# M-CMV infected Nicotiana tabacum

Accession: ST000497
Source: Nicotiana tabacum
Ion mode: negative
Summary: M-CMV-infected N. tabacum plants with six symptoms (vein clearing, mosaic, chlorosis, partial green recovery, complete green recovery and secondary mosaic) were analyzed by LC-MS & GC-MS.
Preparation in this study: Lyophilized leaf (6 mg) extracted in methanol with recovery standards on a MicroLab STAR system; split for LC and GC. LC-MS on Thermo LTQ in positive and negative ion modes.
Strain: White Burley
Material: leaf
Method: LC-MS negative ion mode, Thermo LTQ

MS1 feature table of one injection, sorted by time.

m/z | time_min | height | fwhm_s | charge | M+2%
354.2 | 6.00 | 3.1e3 | 2 | - | -
371.5 | 6.00 | 3.1e3 | 3 | - | -
395.3 | 6.00 | 2.2e3 | 4 | - | -
693.8 | 6.00 | 1.3e3 | 3 | - | -
651.7 | 6.00 | 1.2e3 | 5 | - | -
900.6 | 6.00 | 1.2e3 | 6 | - | -
650.8 | 6.00 | 1.1e3 | 3 | - | -
487.5 | 6.00 | 8.6e2 | 7 | - | -
438.6 | 6.00 | 7.9e2 | 4 | - | -
485.5 | 6.00 | 6.2e2 | 2 | - | -
172.4 | 6.01 | 2.4e3 | 3 | - | -
756.8 | 6.01 | 1.7e3 | 4 | - | -
577.6 | 6.01 | 1.6e3 | 5 | - | -
200.2 | 6.01 | 1.0e3 | 5 | - | -
757.7 | 6.02 | 2.1e3 | 4 | - | -
424.6 | 6.02 | 1.7e3 | 9 | - | -
946.4 | 6.02 | 1.1e3 | 3 | - | -
407.7 | 6.02 | 8.9e2 | 4 | - | -
509.5 | 6.02 | 8.3e2 | 2 | - | -
981.6 | 6.02 | 8.2e2 | 4 | - | -
400.2 | 6.03 | 3.6e3 | 4 | - | -
943.8 | 6.03 | 3.4e3 | 11 | - | -
349.6 | 6.03 | 1.7e3 | 4 | - | -
407.4 | 6.03 | 1.5e3 | 15 | - | -
640.9 | 6.03 | 1.0e3 | 8 | - | -
947.1 | 6.03 | 9.0e2 | 4 | - | -
800.8 | 6.03 | 8.6e2 | 4 | - | -
286.6 | 6.03 | 7.3e2 | 4 | - | -
365.5 | 6.03 | 5.4e2 | 3 | - | -
921.4 | 6.03 | 1.8e3 | 8 | - | -
670.5 | 6.03 | 1.8e3 | 8 | - | -
144.2 | 6.03 | 1.6e3 | 5 | - | -
576.6 | 6.03 | 1.6e3 | 5 | - | -
702.8 | 6.03 | 1.4e3 | 10 | - | -
693.1 | 6.03 | 1.4e3 | 4 | - | -
341.5 | 6.03 | 1.1e3 | 5 | - | -
881.6 | 6.03 | 9.3e2 | 6 | - | -
785.7 | 6.03 | 7.9e2 | 4 | - | -
327.4 | 6.04 | 3.2e3 | 4 | - | -
951.5 | 6.04 | 2.4e3 | 10 | - | -
381.5 | 6.04 | 2.3e3 | 4 | - | -
451.5 | 6.04 | 1.9e3 | 8 | - | -
507.6 | 6.04 | 1.7e3 | 5 | - | -
698.7 | 6.04 | 1.5e3 | 7 | - | -
485.2 | 6.04 | 1.5e3 | 5 | - | -
411.7 | 6.04 | 1.4e3 | 4 | - | -
382.8 | 6.04 | 1.4e3 | 4 | - | -
609.6 | 6.04 | 1.3e3 | 8 | - | -
174.1 | 6.04 | 1.3e3 | 16 | - | -
902.4 | 6.04 | 1.3e3 | 4 | - | -
449.5 | 6.04 | 1.1e3 | 2 | - | -
361.5 | 6.04 | 1.0e3 | 14 | - | -
905.0 | 6.04 | 1.0e3 | 5 | - | -
961.4 | 6.05 | 1.4e3 | 7 | - | -
251.3 | 6.05 | 1.1e3 | 12 | - | -
384.7 | 6.05 | 7.8e2 | 4 | - | -
891.2 | 6.06 | 2.5e3 | 5 | - | -
803.6 | 6.06 | 2.4e3 | 4 | 1 | -
476.6 | 6.06 | 2.0e3 | 12 | - | -
945.7 | 6.06 | 1.7e3 | 6 | - | -
973.6 | 6.06 | 1.7e3 | 10 | - | -
298.4 | 6.06 | 1.3e3 | 7 | - | -
728.6 | 6.06 | 1.3e3 | 6 | - | -
769.5 | 6.06 | 1.2e3 | 5 | - | -
907.7 | 6.06 | 1.1e3 | 5 | - | -
479.6 | 6.06 | 9.1e2 | 2 | - | -
666.8 | 6.06 | 4.1e3 | 14 | - | -
415.2 | 6.06 | 2.2e3 | 6 | - | -
878.7 | 6.06 | 1.8e3 | 5 | - | -
474.7 | 6.06 | 1.5e3 | 11 | - | -
755.5 | 6.06 | 1.3e3 | 15 | - | -
898.9 | 6.06 | 1.3e3 | 4 | - | -
784.6 | 6.06 | 1.2e3 | 6 | - | -
703.9 | 6.06 | 1.2e3 | 5 | - | -
880.5 | 6.06 | 1.1e3 | 5 | - | -
978.5 | 6.06 | 1.0e3 | 5 | - | -
811.8 | 6.06 | 1.0e3 | 5 | - | -
768.6 | 6.06 | 9.9e2 | 5 | - | -
452.6 | 6.06 | 8.7e2 | 7 | - | -
983.5 | 6.06 | 6.7e2 | 3 | - | -
209.1 | 6.06 | 6.3e2 | 5 | - | -
967.5 | 6.07 | 4.4e3 | 4 | - | -
918.5 | 6.07 | 4.2e3 | 20 | - | -
710.7 | 6.07 | 3.3e3 | 7 | - | -
389.2 | 6.07 | 2.8e3 | 13 | - | -
733.8 | 6.07 | 2.6e3 | 7 | - | -
954.3 | 6.07 | 2.3e3 | 4 | - | -
729.8 | 6.07 | 2.3e3 | 10 | - | -
638.7 | 6.07 | 2.3e3 | 15 | - | -
805.1 | 6.07 | 1.7e3 | 2 | - | -
836.8 | 6.07 | 1.7e3 | 14 | - | -
160.0 | 6.07 | 1.3e3 | 8 | - | -
85.0 | 6.07 | 1.3e3 | 17 | - | -
264.3 | 6.07 | 1.2e3 | 10 | - | -
651.6 | 6.07 | 1.2e3 | 8 | - | -
231.2 | 6.07 | 1.1e3 | 13 | - | -
132.2 | 6.07 | 7.6e2 | 7 | - | -
676.8 | 6.07 | 6.9e2 | 4 | - | -
423.5 | 6.08 | 3.9e3 | 9 | - | -
825.7 | 6.08 | 3.0e3 | 4 | 1 | -
824.8 | 6.08 | 2.0e3 | 12 | - | -
840.6 | 6.08 | 1.8e3 | 5 | - | -
364.6 | 6.08 | 1.7e3 | 6 | - | -
741.8 | 6.08 | 9.5e2 | 7 | - | -
434.6 | 6.08 | 9.0e2 | 5 | - | -
997.7 | 6.08 | 7.9e2 | 6 | - | -
384.3 | 6.09 | 2.5e3 | 3 | - | -
668.8 | 6.09 | 2.0e3 | 13 | - | -
857.5 | 6.09 | 1.4e3 | 4 | - | -
128.1 | 6.09 | 1.3e3 | 16 | - | -
385.5 | 6.09 | 1.2e3 | 8 | - | -
295.4 | 6.09 | 1.2e3 | 14 | - | -
413.5 | 6.09 | 9.7e2 | 5 | - | -
853.5 | 6.10 | 3.8e3 | 3 | 1 | -
955.2 | 6.10 | 2.5e3 | 5 | - | -
750.7 | 6.10 | 1.9e3 | 12 | - | -
610.8 | 6.10 | 1.6e3 | 2 | - | -
956.6 | 6.10 | 1.5e3 | 5 | - | -
639.7 | 6.10 | 1.5e3 | 16 | - | -
828.7 | 6.10 | 1.5e3 | 4 | - | -
693.7 | 6.10 | 1.4e3 | 3 | - | -
465.6 | 6.10 | 1.2e3 | 10 | - | -
856.2 | 6.10 | 1.1e3 | 4 | - | -
387.5 | 6.10 | 1.1e3 | 4 | - | -
968.5 | 6.10 | 3.0e3 | 3 | - | -
177.2 | 6.10 | 2.3e3 | 14 | - | -
623.7 | 6.10 | 2.2e3 | 6 | - | -
608.8 | 6.10 | 2.0e3 | 2 | - | -
439.6 | 6.10 | 2.0e3 | 6 | - | -
958.4 | 6.10 | 1.7e3 | 4 | - | -
722.7 | 6.10 | 1.6e3 | 6 | - | -
270.5 | 6.10 | 1.5e3 | 8 | - | -
970.7 | 6.10 | 1.4e3 | 4 | - | -
547.3 | 6.10 | 1.4e3 | 5 | - | -
390.2 | 6.10 | 1.3e3 | 7 | - | -
514.4 | 6.10 | 9.9e2 | 3 | - | -
851.2 | 6.10 | 9.6e2 | 4 | - | -
860.6 | 6.11 | 4.3e3 | 7 | - | -
716.9 | 6.11 | 3.6e3 | 7 | - | -
409.5 | 6.11 | 3.2e3 | 5 | 1 | -
641.7 | 6.11 | 2.0e3 | 7 | - | -
144.2 | 6.11 | 1.5e3 | 2 | - | -
920.7 | 6.11 | 1.4e3 | 7 | - | -
120.1 | 6.11 | 1.4e3 | 10 | - | -
865.7 | 6.11 | 1.3e3 | 5 | - | -
972.6 | 6.11 | 1.2e3 | 14 | - | -
877.6 | 6.12 | 2.7e3 | 6 | - | -
965.6 | 6.12 | 1.8e3 | 6 | - | -
767.7 | 6.12 | 1.8e3 | 13 | - | -
383.4 | 6.12 | 1.6e3 | 4 | - | -
847.9 | 6.12 | 1.3e3 | 4 | - | -
879.8 | 6.12 | 1.3e3 | 5 | - | -
921.3 | 6.12 | 9.6e2 | 3 | - | -
142.2 | 6.12 | 9.3e2 | 6 | - | -
949.6 | 6.12 | 8.6e2 | 7 | - | -
792.7 | 6.13 | 3.9e3 | 10 | - | -
371.5 | 6.13 | 3.7e3 | 5 | - | -
337.5 | 6.13 | 2.3e3 | 2 | - | -
674.8 | 6.13 | 2.3e3 | 6 | 1 | -
734.8 | 6.13 | 2.2e3 | 10 | - | -
885.4 | 6.13 | 2.2e3 | 8 | 1 | -
957.0 | 6.13 | 1.6e3 | 5 | - | -
989.5 | 6.13 | 1.4e3 | 3 | - | -
326.5 | 6.13 | 1.4e3 | 7 | - | -
506.6 | 6.13 | 1.2e3 | 11 | - | -
808.3 | 6.13 | 1.1e3 | 4 | - | -
736.8 | 6.13 | 1.1e3 | 6 | - | -
902.7 | 6.13 | 1.0e3 | 7 | - | -
550.9 | 6.13 | 7.7e2 | 4 | - | -
835.7 | 6.13 | 3.3e3 | 4 | - | -
829.7 | 6.13 | 3.2e3 | 5 | - | -
953.8 | 6.13 | 2.2e3 | 5 | - | -
368.4 | 6.13 | 1.5e3 | 4 | - | -
984.6 | 6.13 | 1.3e3 | 6 | - | -
578.7 | 6.13 | 1.1e3 | 6 | - | -
552.6 | 6.13 | 1.1e3 | 4 | - | -
813.9 | 6.13 | 1.1e3 | 5 | - | -
946.6 | 6.13 | 9.9e2 | 3 | - | -
443.0 | 6.13 | 9.3e2 | 2 | - | -
352.3 | 6.13 | 8.6e2 | 5 | - | -
992.0 | 6.13 | 8.3e2 | 4 | - | -
876.7 | 6.14 | 4.4e3 | 20 | - | -
113.0 | 6.14 | 3.5e3 | 54 | - | -
838.7 | 6.14 | 2.1e3 | 6 | - | -
493.6 | 6.14 | 1.8e3 | 9 | - | -
182.2 | 6.14 | 1.7e3 | 8 | - | -
523.5 | 6.14 | 1.6e3 | 17 | - | -
428.9 | 6.14 | 1.6e3 | 7 | - | -
278.5 | 6.14 | 1.4e3 | 19 | - | -
928.5 | 6.14 | 1.4e3 | 9 | 1 | -
978.5 | 6.14 | 1.2e3 | 4 | - | -
870.8 | 6.14 | 1.1e3 | 13 | - | -
757.6 | 6.14 | 1.1e3 | 5 | - | -
451.5 | 6.14 | 1.1e3 | 6 | - | -
505.7 | 6.14 | 9.9e2 | 6 | - | -
411.9 | 6.14 | 9.0e2 | 4 | - | -
235.2 | 6.14 | 9.0e2 | 2 | - | -
482.5 | 6.14 | 6.6e2 | 6 | - | -
780.6 | 6.15 | 4.2e3 | 8 | 1 | -
714.7 | 6.15 | 3.7e3 | 11 | 1 | -
847.7 | 6.15 | 3.2e3 | 7 | - | -
851.9 | 6.15 | 2.4e3 | 6 | - | -
905.8 | 6.15 | 1.8e3 | 5 | - | -
94.0 | 6.15 | 1.6e3 | 12 | - | -
394.9 | 6.15 | 1.6e3 | 3 | - | -
324.5 | 6.15 | 9.4e2 | 7 | - | -
621.3 | 6.15 | 6.8e2 | 5 | - | -
973.1 | 6.16 | 1.2e3 | 7 | - | -
931.4 | 6.16 | 9.6e2 | 4 | - | -
671.6 | 6.16 | 9.4e2 | 13 | - | -
351.4 | 6.16 | 9.1e2 | 6 | - | -
990.4 | 6.16 | 6.8e2 | 5 | - | -
859.7 | 6.17 | 3.7e3 | 7 | - | -
587.6 | 6.17 | 3.4e3 | 8 | 1 | -
862.5 | 6.17 | 3.4e3 | 15 | - | -
752.8 | 6.17 | 2.2e3 | 5 | - | -
735.5 | 6.17 | 2.1e3 | 7 | - | -
822.8 | 6.17 | 2.0e3 | 11 | - | -
837.5 | 6.17 | 1.8e3 | 5 | - | -
632.9 | 6.17 | 1.5e3 | 4 | - | -
887.5 | 6.17 | 1.5e3 | 12 | - | -
849.7 | 6.17 | 1.3e3 | 10 | - | -
553.5 | 6.17 | 1.3e3 | 2 | - | -
507.5 | 6.17 | 1.1e3 | 9 | - | -
805.6 | 6.17 | 2.9e3 | 7 | - | -
537.6 | 6.17 | 2.6e3 | 14 | - | -
637.0 | 6.17 | 2.6e3 | 3 | - | -
797.7 | 6.17 | 2.6e3 | 9 | - | -
909.4 | 6.17 | 2.0e3 | 6 | - | -
180.1 | 6.17 | 1.9e3 | 19 | - | -
394.2 | 6.17 | 1.9e3 | 7 | - | -
945.4 | 6.17 | 1.9e3 | 17 | - | -
855.9 | 6.17 | 1.7e3 | 6 | - | -
958.0 | 6.17 | 1.4e3 | 4 | - | -
214.3 | 6.17 | 1.3e3 | 4 | - | -
724.8 | 6.17 | 1.3e3 | 10 | - | -
728.7 | 6.17 | 1.3e3 | 4 | - | -
624.8 | 6.17 | 1.3e3 | 13 | - | -
979.7 | 6.17 | 1.2e3 | 3 | - | -
801.7 | 6.17 | 1.2e3 | 19 | - | -
705.7 | 6.17 | 1.2e3 | 14 | - | -
547.5 | 6.17 | 1.1e3 | 8 | - | -
783.6 | 6.17 | 1.1e3 | 7 | - | -
995.8 | 6.17 | 1.0e3 | 4 | - | -
988.9 | 6.17 | 1.0e3 | 4 | - | -
879.5 | 6.17 | 9.3e2 | 7 | - | -
670.7 | 6.17 | 7.1e2 | 3 | - | -
857.3 | 6.18 | 4.1e3 | 2 | 1 | -
711.7 | 6.18 | 2.7e3 | 5 | - | -
842.8 | 6.18 | 2.5e3 | 8 | - | -
807.7 | 6.18 | 2.4e3 | 5 | - | -
852.6 | 6.18 | 1.8e3 | 6 | - | -
960.6 | 6.18 | 1.5e3 | 6 | - | -
893.6 | 6.18 | 1.4e3 | 9 | - | -
905.4 | 6.18 | 1.3e3 | 6 | - | -
416.3 | 6.18 | 1.1e3 | 9 | - | -
425.5 | 6.18 | 1.1e3 | 2 | - | -
882.7 | 6.18 | 1.1e3 | 2 | - | -
563.7 | 6.18 | 1.1e3 | 3 | - | -
886.3 | 6.18 | 9.7e2 | 3 | - | -
799.6 | 6.19 | 2.0e3 | 13 | 1 | -
947.5 | 6.19 | 1.6e3 | 4 | - | -
742.9 | 6.19 | 1.5e3 | 4 | - | -
867.5 | 6.19 | 1.4e3 | 4 | - | -
904.8 | 6.19 | 1.1e3 | 5 | - | -
507.9 | 6.19 | 7.9e2 | 5 | - | -
927.5 | 6.20 | 2.3e3 | 12 | - | -
200.3 | 6.20 | 1.3e3 | 12 | - | -
980.7 | 6.20 | 1.2e3 | 12 | - | -
803.9 | 6.20 | 1.1e3 | 5 | - | -
589.7 | 6.20 | 7.3e2 | 5 | - | -
682.9 | 6.20 | 3.3e3 | 5 | - | -
823.7 | 6.20 | 1.8e3 | 17 | - | -
239.2 | 6.20 | 1.6e3 | 14 | - | -
810.8 | 6.20 | 1.3e3 | 7 | - | -
962.0 | 6.20 | 1.3e3 | 6 | - | -
809.6 | 6.20 | 1.2e3 | 7 | - | -
247.2 | 6.20 | 8.4e2 | 6 | - | -
871.8 | 6.20 | 7.3e2 | 3 | - | -
321.4 | 6.20 | 7.0e2 | 8 | - | -
839.7 | 6.20 | 6.7e2 | 8 | - | -
713.7 | 6.21 | 2.9e3 | 5 | - | -
773.0 | 6.21 | 2.6e3 | 5 | - | -
397.5 | 6.21 | 2.4e3 | 4 | - | -
807.4 | 6.21 | 2.1e3 | 4 | - | -
349.4 | 6.21 | 2.1e3 | 3 | - | -
381.5 | 6.21 | 1.9e3 | 2 | - | -
859.2 | 6.21 | 1.9e3 | 4 | - | -
429.2 | 6.21 | 1.8e3 | 4 | - | -
521.6 | 6.21 | 1.4e3 | 16 | - | -
191.1 | 6.21 | 1.2e3 | 41 | - | -
769.7 | 6.21 | 1.0e3 | 6 | - | -
597.6 | 6.21 | 1.0e3 | 4 | - | -
896.4 | 6.21 | 9.4e2 | 4 | - | -
408.3 | 6.21 | 8.2e2 | 3 | - | -
413.3 | 6.21 | 6.8e2 | 3 | - | -
675.6 | 6.22 | 4.5e3 | 3 | 1 | -
888.8 | 6.22 | 4.4e3 | 5 | 1 | -
789.0 | 6.22 | 4.0e3 | 3 | - | -
369.4 | 6.22 | 2.8e3 | 2 | - | -
265.2 | 6.22 | 2.6e3 | 7 | - | -
393.4 | 6.22 | 2.5e3 | 3 | - | -
969.7 | 6.22 | 2.4e3 | 5 | - | -
391.3 | 6.22 | 2.3e3 | 5 | - | -
688.6 | 6.22 | 2.2e3 | 6 | 1 | -
655.8 | 6.22 | 2.2e3 | 3 | - | -
687.6 | 6.22 | 2.1e3 | 4 | - | -
421.2 | 6.22 | 2.1e3 | 3 | - | -
952.7 | 6.22 | 2.0e3 | 4 | - | -
869.7 | 6.22 | 1.9e3 | 18 | - | -
650.9 | 6.22 | 1.9e3 | 3 | - | -
863.6 | 6.22 | 1.8e3 | 7 | - | -
964.5 | 6.22 | 1.7e3 | 9 | - | -
811.7 | 6.22 | 1.6e3 | 3 | - | -
966.6 | 6.22 | 1.4e3 | 11 | - | -
931.6 | 6.22 | 1.4e3 | 4 | - | -
949.7 | 6.22 | 1.4e3 | 2 | - | -
976.5 | 6.22 | 1.3e3 | 2 | - | -
396.6 | 6.22 | 1.3e3 | 3 | - | -
699.7 | 6.22 | 1.2e3 | 23 | - | -
387.3 | 6.22 | 1.2e3 | 4 | - | -
723.9 | 6.22 | 1.2e3 | 4 | - | -
971.5 | 6.22 | 1.2e3 | 13 | - | -
703.7 | 6.22 | 1.2e3 | 5 | - | -
154.1 | 6.22 | 9.6e2 | 22 | - | -
978.9 | 6.22 | 9.3e2 | 4 | - | -
245.0 | 6.22 | 7.0e2 | 16 | - | -
754.5 | 6.23 | 3.5e3 | 5 | - | -
983.7 | 6.23 | 3.0e3 | 2 | 1 | -
627.8 | 6.23 | 2.4e3 | 4 | - | -
808.8 | 6.23 | 2.1e3 | 8 | - | -
690.6 | 6.23 | 1.9e3 | 3 | - | -
686.5 | 6.23 | 1.6e3 | 3 | - | -
625.7 | 6.23 | 1.5e3 | 9 | - | -
610.7 | 6.23 | 1.4e3 | 4 | - | -
972.0 | 6.23 | 1.4e3 | 5 | - | -
743.6 | 6.23 | 1.4e3 | 4 | - | -
657.2 | 6.23 | 1.3e3 | 2 | - | -
739.6 | 6.23 | 1.3e3 | 7 | - | -
963.4 | 6.23 | 1.3e3 | 4 | - | -
626.7 | 6.23 | 1.2e3 | 2 | - | -
828.4 | 6.23 | 1.2e3 | 3 | - | -
933.4 | 6.23 | 1.2e3 | 3 | - | -
501.5 | 6.23 | 1.1e3 | 3 | - | -
352.4 | 6.23 | 1.0e3 | 4 | - | -
524.6 | 6.23 | 1.0e3 | 5 | - | -
230.1 | 6.23 | 9.5e2 | 14 | - | -
782.7 | 6.23 | 8.4e2 | 3 | - | -
536.8 | 6.23 | 7.3e2 | 4 | - | -
667.8 | 6.24 | 3.4e3 | 14 | - | -
751.6 | 6.24 | 3.0e3 | 9 | - | -
957.4 | 6.24 | 2.0e3 | 7 | 1 | -
848.7 | 6.24 | 1.6e3 | 12 | - | -
225.2 | 6.24 | 1.4e3 | 17 | - | -
515.3 | 6.24 | 1.3e3 | 3 | - | -
723.0 | 6.24 | 1.0e3 | 9 | - | -
267.3 | 6.24 | 9.9e2 | 3 | - | -
608.6 | 6.24 | 9.1e2 | 3 | - | -
456.3 | 6.24 | 7.1e2 | 10 | - | -
244.1 | 6.24 | 5.8e2 | 12 | - | -
953.6 | 6.24 | 3.0e3 | 3 | 1 | -
751.1 | 6.24 | 2.8e3 | 3 | - | -
685.6 | 6.24 | 2.0e3 | 6 | - | -
691.7 | 6.24 | 1.5e3 | 2 | - | -
796.0 | 6.24 | 1.2e3 | 3 | - | -
850.7 | 6.24 | 8.1e2 | 5 | - | -
231.1 | 6.24 | 7.8e2 | 23 | - | -
865.5 | 6.25 | 1.5e3 | 9 | 1 | -
858.0 | 6.25 | 1.1e3 | 6 | - | -
823.1 | 6.25 | 1.0e3 | 3 | - | -
428.8 | 6.25 | 8.2e2 | 7 | - | -
312.7 | 6.25 | 5.9e2 | 4 | - | -
693.4 | 6.25 | 5.8e2 | 4 | - | -
989.4 | 6.25 | 5.4e2 | 5 | - | -
961.5 | 6.25 | 5.4e2 | 3 | - | -
299.3 | 6.26 | 6.8e2 | 11 | - | -
797.7 | 6.26 | 6.1e2 | 3 | - | -
243.0 | 6.26 | 3.3e3 | 8 | - | -
392.8 | 6.26 | 1.1e3 | 5 | - | -
695.1 | 6.26 | 7.6e2 | 2 | - | -
934.6 | 6.26 | 6.8e2 | 4 | - | -
172.2 | 6.27 | 1.8e3 | 19 | - | -
189.1 | 6.27 | 1.2e3 | 10 | - | -
270.4 | 6.27 | 1.2e3 | 5 | - | -
370.9 | 6.28 | 1.8e3 | 6 | - | -
384.9 | 6.28 | 8.2e2 | 6 | - | -
362.8 | 6.28 | 6.8e2 | 7 | - | -
111.3 | 6.29 | 2.7e3 | 4 | - | -
221.1 | 6.29 | 1.3e3 | 14 | - | -
417.0 | 6.29 | 1.0e3 | 2 | - | -
498.8 | 6.29 | 7.2e2 | 3 | - | -
356.0 | 6.29 | 6.9e2 | 5 | - | -
309.2 | 6.29 | 6.7e2 | 9 | - | -
210.1 | 6.29 | 5.9e2 | 26 | - | -
590.7 | 6.29 | 5.0e2 | 4 | - | -
301.1 | 6.29 | 5.0e2 | 5 | - | -
484.6 | 6.30 | 1.6e3 | 4 | - | -
286.7 | 6.30 | 1.3e3 | 6 | - | -
436.9 | 6.30 | 6.5e2 | 5 | - | -
431.4 | 6.30 | 6.2e2 | 5 | - | -
